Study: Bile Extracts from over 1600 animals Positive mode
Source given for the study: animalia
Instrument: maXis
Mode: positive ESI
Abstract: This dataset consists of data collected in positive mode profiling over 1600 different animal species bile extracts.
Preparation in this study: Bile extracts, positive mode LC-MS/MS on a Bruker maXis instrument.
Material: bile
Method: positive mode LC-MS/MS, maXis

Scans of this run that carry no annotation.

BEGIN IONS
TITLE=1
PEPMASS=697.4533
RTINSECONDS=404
160.0673 2
176.0795 2
184.0741 7
185.0974 3
232.0782 2
245.0617 3
374.2715 3
466.1439 2
697.4485 100
END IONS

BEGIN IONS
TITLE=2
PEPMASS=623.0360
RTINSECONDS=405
125.9907 6
176.9918 7
184.0721 6
245.9370 6
248.9845 5
265.0082 6
274.9343 8
283.0146 16
287.9455 8
289.9431 10
291.9425 6
292.9319 5
329.9658 6
331.9520 22
333.9514 6
341.3047 13
349.9601 7
351.9579 9
353.9588 5
373.9603 6
393.9719 30
395.9666 8
413.9770 15
415.9666 16
443.2553 9
455.9874 25
456.9919 5
457.9848 8
475.9940 31
477.9901 44
478.9958 7
540.0081 100
541.0099 18
558.0179 40
559.0272 6
623.0340 90
END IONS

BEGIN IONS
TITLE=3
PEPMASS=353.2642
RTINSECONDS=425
98.9816 5
107.0853 4
124.9961 7
129.0549 6
147.0819 4
149.0110 5
179.1032 4
184.0269 8
184.0736 100
185.0806 6
193.1039 4
224.0544 6
264.2640 39
265.2729 8
266.2669 6
351.3096 5
353.2637 15
END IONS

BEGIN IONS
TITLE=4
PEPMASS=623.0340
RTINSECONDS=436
167.9976 4
201.1068 4
245.9274 6
268.9818 4
269.9358 7
285.9583 5
287.9452 7
289.9431 10
291.9350 4
311.9478 6
329.9646 4
331.9569 16
333.9552 5
343.1951 11
349.9583 6
351.9579 12
352.9474 4
373.9665 5
391.9632 8
393.9708 21
411.9894 4
413.9778 15
415.9781 12
416.9662 6
455.9895 24
456.9863 4
457.9690 6
475.9946 20
477.9893 43
478.9844 4
540.0043 100
541.0143 16
557.9266 4
558.0190 34
559.0179 7
623.0319 100
END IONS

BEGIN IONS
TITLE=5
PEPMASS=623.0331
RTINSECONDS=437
204.9762 6
267.9375 5
274.9284 5
287.9446 5
289.9443 7
291.9354 5
292.9228 5
309.9562 4
311.9492 5
331.9590 13
333.9350 6
343.1852 4
351.9577 11
352.9481 6
353.9553 8
373.9511 4
391.9725 5
393.9721 25
395.9670 8
413.9747 13
414.9438 5
414.9762 6
415.9742 14
416.9508 6
455.9856 19
456.9919 5
457.9805 7
475.9962 20
476.9991 5
477.8956 4
477.9890 33
478.9915 6
540.0061 100
541.0175 13
558.0165 28
623.0322 91
END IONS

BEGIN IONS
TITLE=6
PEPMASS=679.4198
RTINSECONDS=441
104.0977 6
133.0849 11
140.0672 4
149.1207 5
162.0899 5
183.0986 5
184.0574 4
184.0748 7
216.9234 4
218.9186 4
219.1742 5
294.1240 5
334.2279 4
345.1250 4
345.2388 4
349.0609 5
349.2133 6
350.3181 5
355.2606 5
356.3294 4
373.2083 6
375.2349 8
376.3295 4
445.2917 5
677.5433 5
679.4178 100
END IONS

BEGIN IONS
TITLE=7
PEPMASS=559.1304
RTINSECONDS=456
209.0332 1
223.0628 9
224.0668 6
225.0503 9
226.0444 3
226.0594 3
227.0376 7
228.0377 3
229.0276 1
268.9933 1
284.9793 1
285.0112 5
286.0055 5
287.0035 5
287.9966 1
299.0618 5
300.0011 1
300.0643 6
301.0067 1
301.0590 10
302.0543 4
303.0210 1
303.0618 1
304.0145 3
305.0157 3
307.0218 1
355.0689 4
356.0663 4
357.0221 2
357.0660 10
358.0584 4
359.0645 1
373.0914 1
376.0761 1
557.3409 1
559.1286 100
END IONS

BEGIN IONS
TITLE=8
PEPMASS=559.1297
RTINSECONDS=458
149.0525 2
150.1024 1
223.0641 7
224.0645 2
225.0521 15
226.0493 4
227.0406 8
228.0379 1
266.9862 1
268.9779 1
282.0628 2
283.0529 3
284.0275 2
285.0083 6
286.0211 3
287.0026 3
288.0110 4
289.0082 2
299.0601 9
300.0640 6
300.9921 2
301.0566 8
302.0643 4
303.0270 3
303.0639 3
304.0124 1
355.0677 2
356.0707 3
356.9825 1
357.0447 4
357.0743 7
358.0638 5
359.0473 2
361.0349 1
373.0707 1
559.1309 100
END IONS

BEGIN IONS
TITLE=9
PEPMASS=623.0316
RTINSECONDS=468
204.9726 11
247.9361 5
267.9388 5
268.9776 4
269.9341 4
289.9377 11
290.9229 4
291.9409 6
292.9310 4
311.9513 4
329.9662 5
331.9561 15
349.9659 5
351.9630 17
352.9462 6
353.9389 6
373.9602 12
393.9732 27
395.9693 7
411.9805 12
413.9754 23
414.9523 5
415.9747 28
455.9883 19
457.9745 8
458.9843 4
475.9970 28
477.9858 45
478.9963 6
494.0095 4
539.8748 6
540.0051 100
540.9966 13
557.9235 5
558.0184 32
623.0340 98
END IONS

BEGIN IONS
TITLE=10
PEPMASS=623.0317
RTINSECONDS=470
125.9892 6
168.0044 4
204.9807 4
244.9233 4
267.9340 5
269.9333 5
287.9456 4
288.9387 6
289.9410 9
290.9261 7
291.9409 4
292.9268 5
310.9951 4
329.9637 5
331.9507 10
333.9250 4
351.9620 10
352.9553 6
353.9484 5
371.9638 8
373.9656 7
393.9660 32
413.9689 20
415.9670 13
433.9898 4
455.9862 27
457.9862 11
475.9941 27
477.0030 4
477.9874 32
478.9814 4
540.0077 100
541.0084 11
558.0165 31
559.0256 4
623.0287 90
END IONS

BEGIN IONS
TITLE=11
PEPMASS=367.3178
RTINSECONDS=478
110.1020 4
121.1089 4
124.0781 5
129.0712 4
134.0604 4
141.0624 4
145.0993 15
147.1192 8
159.1199 7
173.1314 4
186.1399 5
200.1477 4
215.1770 4
217.9678 4
255.1090 4
348.3078 4
367.3183 100
END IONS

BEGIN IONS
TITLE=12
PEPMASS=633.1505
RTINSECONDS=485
167.0569 1
168.0594 1
223.0629 3
224.0593 1
225.0495 2
226.0452 1
227.0401 1
228.0288 1
264.2610 1
285.0083 3
287.0027 2
288.0048 1
299.0631 3
300.0591 2
301.0573 3
303.0149 1
305.0193 1
306.0201 1
329.2431 1
355.0281 1
355.0664 2
356.0682 3
357.0680 4
358.0665 2
359.0263 1
359.0694 1
360.0284 1
361.0310 1
362.0356 1
373.0783 1
375.0750 1
432.0823 1
633.1494 100
END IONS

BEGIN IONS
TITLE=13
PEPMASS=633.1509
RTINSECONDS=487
149.0545 1
158.9635 1
167.0531 2
184.0692 1
223.0632 3
224.0648 1
225.0625 3
226.0458 1
226.9875 1
227.0435 2
264.2639 2
283.0304 1
285.0025 2
286.0076 1
287.0133 2
288.0064 1
299.0595 3
300.0667 2
301.0640 2
303.0170 1
305.0121 1
324.0812 1
329.2444 2
355.0713 2
356.0217 1
356.0717 2
357.0639 5
358.0664 2
359.0090 1
360.0390 1
361.0247 2
362.0003 1
363.0273 1
375.0818 1
433.0901 1
633.1508 100
END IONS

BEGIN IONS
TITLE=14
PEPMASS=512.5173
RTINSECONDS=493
104.1009 1
133.1065 2
184.0745 3
245.2385 1
256.2325 3
283.2638 3
309.0604 1
353.1552 1
497.0269 2
512.5184 100
END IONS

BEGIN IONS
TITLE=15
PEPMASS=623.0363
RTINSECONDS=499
245.9332 7
264.2631 10
269.9389 10
287.9486 6
289.9489 10
290.9308 6
291.9106 5
291.9342 8
311.9417 6
329.9587 7
331.9488 15
349.9699 7
351.9593 14
352.9465 7
353.9434 7
371.9623 5
373.9636 6
393.9736 24
413.9777 14
415.9671 16
416.9697 6
455.9865 21
457.9618 5
457.9902 5
475.9911 30
477.9927 30
478.9824 8
494.0103 5
539.8929 5
540.0034 100
541.0131 14
558.0149 38
619.4521 8
620.4581 19
620.5819 6
623.0292 96
END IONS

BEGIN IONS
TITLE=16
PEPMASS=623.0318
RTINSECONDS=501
125.9970 6
168.0063 6
245.9401 8
247.9360 8
264.2729 6
269.9373 10
274.9507 6
287.9437 9
288.9289 6
291.9393 9
309.9543 7
331.9556 24
349.9651 9
351.9567 10
353.9515 14
373.9664 6
393.9159 6
393.9779 31
395.9637 7
411.9901 6
413.9833 9
414.9750 9
415.9773 25
455.9883 22
475.9982 39
477.9863 40
478.9764 7
540.0031 98
541.0099 13
558.0074 38
559.0238 7
602.0186 6
619.4471 7
620.4457 14
621.4486 6
623.0323 100
END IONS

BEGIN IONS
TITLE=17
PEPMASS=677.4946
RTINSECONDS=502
95.0839 1
121.0976 1
125.0043 1
127.0330 1
135.0045 1
155.0708 1
170.0862 1
171.0606 1
178.1312 1
184.0706 9
184.8864 1
185.0783 1
188.0683 1
199.0737 1
200.9529 4
215.0900 1
226.9439 1
243.1664 1
318.2080 1
336.2992 1
407.3146 1
540.3288 1
564.5262 1
565.5280 1
577.2903 1
675.4816 1
677.4962 100
END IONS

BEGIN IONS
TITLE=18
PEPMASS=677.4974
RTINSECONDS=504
127.0334 1
171.0619 2
184.0707 3
200.9500 1
215.0834 1
270.9800 1
287.1443 1
336.3063 1
551.3659 1
564.5231 1
591.3904 1
674.4860 1
675.4843 1
677.4951 100
END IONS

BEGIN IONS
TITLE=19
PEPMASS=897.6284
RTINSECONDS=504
146.9406 2
158.9601 4
184.0757 8
243.9399 2
310.9315 3
316.1246 2
354.8045 3
486.2684 3
488.2552 2
488.8135 2
504.2726 3
650.4949 3
780.4483 2
828.5417 2
832.5798 2
897.6310 100
END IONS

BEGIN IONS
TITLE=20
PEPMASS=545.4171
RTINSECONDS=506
104.1033 1
111.0425 1
119.0465 1
124.0888 1
127.0376 2
148.9115 1
155.0581 1
171.0698 3
184.8875 1
199.0976 1
208.0025 1
226.8758 1
231.9412 1
293.1365 4
333.1718 2
337.2029 1
341.3079 1
347.0836 1
364.8911 1
403.2114 1
419.2063 1
419.2476 2
419.2816 4
420.2842 2
507.3387 1
543.3984 1
543.5655 2
545.4178 100
END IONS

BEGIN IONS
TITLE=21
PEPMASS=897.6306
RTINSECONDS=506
146.9856 4
184.8858 4
226.9441 4
269.1002 3
358.2946 4
364.8936 3
395.2842 3
425.2595 4
486.1886 5
486.2742 5
493.2387 3
543.2507 4
556.3825 4
663.3795 3
695.5273 4
894.6286 3
897.6354 100
END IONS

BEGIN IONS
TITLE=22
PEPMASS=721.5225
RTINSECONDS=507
184.0708 10
232.0900 1
265.2743 1
719.5233 1
721.5222 100
END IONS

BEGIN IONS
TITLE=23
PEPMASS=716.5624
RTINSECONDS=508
127.1513 4
133.0870 5
147.0834 7
163.1006 4
165.0850 5
184.0730 33
211.2150 4
221.1395 7
242.8484 4
243.9419 4
248.2325 4
252.2656 23
253.2769 4
262.2150 5
264.1818 4
264.2679 100
265.2676 17
266.2763 6
272.2615 6
282.2744 13
291.2289 6
345.8690 4
447.2452 5
447.2691 5
506.4880 9
507.4922 6
518.4894 17
519.4973 12
520.4969 5
520.5242 4
536.4945 5
573.4110 4
574.3911 5
575.4841 4
649.4221 4
713.4828 4
END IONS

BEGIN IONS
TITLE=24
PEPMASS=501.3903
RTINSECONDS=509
158.9619 13
184.8845 6
187.0845 3
226.9347 8
226.9545 12
250.1235 4
252.8767 7
443.2707 3
498.5090 4
499.4977 4
501.3924 100
END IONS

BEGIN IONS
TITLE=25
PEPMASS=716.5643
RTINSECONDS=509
133.0865 10
152.0973 5
155.0599 9
158.9610 5
165.0876 7
184.0706 46
198.0895 5
199.0922 6
236.9915 5
239.2304 6
242.8478 6
252.2555 14
252.2696 19
261.2191 6
264.2657 100
265.2221 5
265.2711 17
271.1422 10
272.2621 7
282.2829 10
291.2225 7
292.2344 5
300.2829 5
335.2516 5
380.2784 5
402.2379 6
433.2206 8
466.8487 5
518.4453 5
518.4930 14
519.5058 8
536.5034 13
573.4003 6
574.4103 6
575.4087 6
713.1391 5
END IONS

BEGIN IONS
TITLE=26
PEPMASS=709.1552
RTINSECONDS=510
184.0712 3
706.9838 3
707.1686 100
709.1658 51
END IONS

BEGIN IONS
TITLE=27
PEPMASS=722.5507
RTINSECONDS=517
146.9820 2
180.9813 1
184.0286 2
184.0729 23
185.0770 1
201.0430 1
204.0346 1
204.1252 1
216.9209 1
218.0702 1
226.9172 1
226.9506 1
264.1406 1
301.1357 1
322.2698 1
414.8416 1
423.2332 1
539.5275 1
542.5078 2
544.4253 1
560.5183 1
561.5024 1
580.5319 1
652.4302 1
666.4698 1
685.4307 1
719.4789 1
719.5715 1
720.4850 1
722.5528 100
END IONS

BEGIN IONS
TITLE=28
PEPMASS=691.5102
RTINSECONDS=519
98.0319 1
153.0247 2
155.0723 1
158.9666 3
176.0751 2
184.0713 11
184.8863 1
216.9240 2
226.9502 5
264.2753 2
272.1977 1
277.1403 1
281.0027 1
294.8600 2
352.7977 2
378.9233 1
415.3410 1
568.9959 2
626.5417 2
688.4678 1
688.6052 3
689.4310 2
689.6074 2
691.5130 100
END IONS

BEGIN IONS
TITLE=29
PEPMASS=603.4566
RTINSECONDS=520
111.0173 2
111.0340 3
114.0616 3
127.0267 3
135.0015 4
136.0588 2
188.0627 4
195.1160 2
200.0958 2
215.0860 2
242.1232 2
283.2609 2
284.2119 2
284.8062 2
308.2657 2
346.2401 2
349.2307 2
364.3354 3
378.3123 2
544.2881 3
557.5075 3
586.4864 2
586.5319 2
587.5737 2
601.0518 2
601.1771 2
601.3969 3
601.5897 5
603.4559 100
END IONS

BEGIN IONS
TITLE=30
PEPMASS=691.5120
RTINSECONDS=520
127.0288 3
130.0814 2
136.0703 2
184.0712 23
185.0405 2
185.0712 2
200.0974 3
211.1819 2
216.9213 4
226.9521 7
260.1794 2
352.8068 3
359.2125 2
369.8565 2
433.3367 2
465.2419 3
624.3719 3
626.4579 2
626.5070 2
627.4594 2
630.5811 2
659.5960 3
673.4255 2
688.5873 4
688.6423 3
689.4893 5
689.5892 4
691.5118 100
END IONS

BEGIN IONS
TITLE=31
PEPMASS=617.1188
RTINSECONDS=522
158.9650 2
184.8846 3
216.9232 3
223.0462 2
225.0349 2
225.0545 2
226.9451 2
227.0310 1
227.9574 1
228.0375 2
250.2688 1
251.1852 1
262.2582 1
284.0210 1
285.9979 2
300.0661 3
301.0558 3
302.0583 3
357.0574 2
359.0540 2
359.2233 1
363.2190 2
419.8137 1
477.9876 2
529.5502 2
540.0192 2
558.0139 2
614.4778 2
615.3639 2
615.4260 3
615.4649 2
615.5916 1
617.1169 100
END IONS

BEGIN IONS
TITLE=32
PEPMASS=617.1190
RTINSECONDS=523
114.0643 1
168.0491 1
184.8906 1
217.0066 1
219.0721 1
223.0670 3
224.0603 1
225.0459 2
226.0523 1
227.0422 2
242.2516 1
264.2672 1
282.2843 1
287.0039 1
299.0598 2
300.0720 2
301.0608 5
321.0637 1
345.2933 1
355.0583 2
357.0208 1
357.0588 2
359.2045 1
360.0688 1
364.3197 1
373.0828 1
416.8706 1
477.9851 1
500.5128 1
540.0175 1
560.2335 1
614.5552 1
615.2286 1
615.4479 1
615.5524 1
617.1162 100
END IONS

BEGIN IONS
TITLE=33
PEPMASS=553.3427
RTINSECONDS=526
128.9559 9
147.1090 19
216.9257 16
268.2776 12
289.9084 10
352.8015 15
416.3181 11
441.1847 16
486.1028 9
492.3460 10
497.2099 23
497.2787 100
498.2353 18
498.2922 29
506.4851 11
518.5233 11
536.4985 20
550.6097 11
551.3612 13
551.5501 18
551.6371 10
END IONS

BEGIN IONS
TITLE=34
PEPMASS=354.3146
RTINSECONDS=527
144.0834 6
158.9621 6
216.0921 5
309.0069 6
338.3495 7
354.3120 100
END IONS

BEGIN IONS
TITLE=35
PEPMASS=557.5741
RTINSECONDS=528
216.9256 6
226.9545 5
264.2734 3
282.8152 2
284.8177 3
302.8173 2
313.1788 7
314.1919 6
314.2628 2
315.1827 4
418.9902 3
498.2787 2
536.4713 2
554.1988 2
554.4003 2
554.5623 21
555.3586 4
555.5748 24
557.5739 100
END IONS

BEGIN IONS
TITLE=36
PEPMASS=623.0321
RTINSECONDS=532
204.9739 11
206.9712 7
226.9484 9
248.9787 7
264.2694 14
267.9331 9
269.9218 7
287.9456 11
289.9476 9
310.9907 8
311.2860 7
331.9539 19
333.9456 10
349.9500 10
351.9619 16
353.9508 10
354.9627 7
371.9775 11
391.9767 9
393.9609 22
413.9814 16
415.9455 11
415.9779 16
455.9887 40
475.9905 30
476.9981 9
477.9875 51
478.9698 10
540.0053 86
541.0097 13
558.0153 33
587.5770 9
619.5981 9
620.1011 8
620.5997 9
623.0338 100
END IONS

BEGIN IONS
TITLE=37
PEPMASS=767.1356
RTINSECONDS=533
105.0666 1
119.0858 1
158.9632 3
163.1096 1
203.1789 2
204.1861 2
223.0651 2
225.0482 1
226.9528 4
239.0935 1
267.2639 2
269.2202 1
330.2859 1
341.3000 12
342.3022 2
356.0833 1
357.0890 1
361.2750 1
373.0868 2
416.0242 1
421.0103 1
536.9790 1
545.2628 1
627.4106 1
627.4633 3
627.5292 10
628.5473 5
629.5530 3
632.4883 3
633.5161 1
749.0718 1
749.1225 1
764.5374 1
765.1424 1
765.5444 3
767.1381 100
END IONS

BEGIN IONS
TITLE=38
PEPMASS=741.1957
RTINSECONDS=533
149.0460 11
167.0122 3
167.0537 49
168.0540 9
169.0541 5
225.0426 30
227.0387 4
239.0936 42
240.0940 6
241.0890 7
264.2703 6
281.0528 11
283.0306 4
283.0548 4
285.0107 9
286.0112 4
299.0612 100
300.0611 30
301.0579 14
303.0187 4
326.9647 6
341.0115 5
343.0029 4
344.9763 24
345.9740 7
346.9803 6
355.0630 13
356.0797 5
359.0260 57
360.0262 15
361.0233 13
415.0361 17
416.0310 8
417.0280 4
419.0024 4
429.0944 8
END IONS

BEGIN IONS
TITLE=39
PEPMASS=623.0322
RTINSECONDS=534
125.9934 7
204.9713 12
216.9229 15
226.8765 7
226.9621 7
248.9831 9
264.2029 7
289.9557 7
311.9449 7
329.9585 9
331.9537 6
333.8895 7
333.9469 9
340.3571 8
351.9553 12
353.9548 18
393.9727 18
395.9589 8
411.9833 8
413.9648 17
415.9375 6
415.9742 11
416.9590 6
455.9703 19
457.9873 13
476.0002 23
477.9904 37
478.9957 8
540.0082 100
540.9817 11
541.0096 17
557.9962 17
558.0289 17
619.5876 7
620.5978 7
623.0291 66
END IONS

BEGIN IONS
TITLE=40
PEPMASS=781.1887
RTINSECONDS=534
146.9828 1
167.0567 1
184.0729 8
223.0645 1
224.0654 1
225.0460 1
227.0460 1
285.0112 1
287.0050 1
299.0593 3
300.0609 1
301.0602 1
355.0736 2
356.0687 3
357.0659 2
359.0302 1
360.0248 1
361.0244 1
371.0976 1
373.0959 1
430.0987 1
431.0767 1
781.1880 100
END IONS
